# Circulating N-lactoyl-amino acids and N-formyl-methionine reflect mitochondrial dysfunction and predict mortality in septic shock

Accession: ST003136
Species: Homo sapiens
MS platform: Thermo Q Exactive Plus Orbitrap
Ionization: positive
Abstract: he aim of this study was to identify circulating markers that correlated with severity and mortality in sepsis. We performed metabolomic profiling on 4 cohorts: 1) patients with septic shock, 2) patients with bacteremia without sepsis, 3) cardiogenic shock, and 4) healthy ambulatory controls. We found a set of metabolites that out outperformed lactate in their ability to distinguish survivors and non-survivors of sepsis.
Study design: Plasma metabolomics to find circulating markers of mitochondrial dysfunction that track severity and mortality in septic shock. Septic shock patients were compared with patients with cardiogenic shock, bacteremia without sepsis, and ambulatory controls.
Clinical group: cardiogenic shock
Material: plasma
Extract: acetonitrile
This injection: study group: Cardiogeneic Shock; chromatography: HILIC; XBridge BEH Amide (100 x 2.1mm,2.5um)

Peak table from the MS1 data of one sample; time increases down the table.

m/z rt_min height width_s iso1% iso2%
108.068 1.40 3.0e5 6 - -
72.081 1.42 1.1e6 4 - -
86.096 1.42 5.3e5 7 - -
142.123 1.44 7.9e5 6 - -
93.070 1.44 6.4e5 5 - -
118.086 1.44 6.4e5 6 - -
148.087 1.44 5.8e5 6 - -
122.081 1.44 4.4e5 3 - -
165.137 1.44 2.7e5 6 - -
80.049 1.46 1.2e6 19 - -
848.653 1.46 1.0e6 5 - -
816.590 1.46 7.6e5 5 - -
780.587 1.46 5.3e5 7 - -
858.599 1.46 5.0e5 3 - -
860.616 1.46 4.8e5 5 - -
846.638 1.46 4.6e5 7 - -
828.552 1.46 4.2e5 5 - -
130.086 1.46 4.2e5 6 - -
876.682 1.46 3.9e5 8 81 -
92.731 1.48 8.4e5 5 - -
88.288 1.48 5.3e5 6 - -
98.984 1.48 5.2e5 6 - -
84.282 1.48 5.1e5 10 - -
850.668 1.48 4.3e5 10 - -
840.623 1.48 4.3e5 5 57 -
90.288 1.48 3.8e5 5 - -
363.217 1.48 3.4e5 5 - -
84.395 1.50 1.1e6 3 - -
822.598 1.50 8.8e5 6 39 -
86.726 1.50 8.4e5 7 - -
750.544 1.50 5.5e5 8 - -
195.639 1.50 4.6e5 7 - -
824.613 1.50 3.6e5 9 - -
748.526 1.50 3.2e5 8 - -
88.508 1.50 3.0e5 7 - -
92.955 1.50 2.0e5 5 - -
195.890 1.50 1.8e5 7 - -
87.398 1.52 1.2e6 3 - -
792.553 1.52 8.5e5 9 55 -
778.538 1.52 4.1e5 7 - -
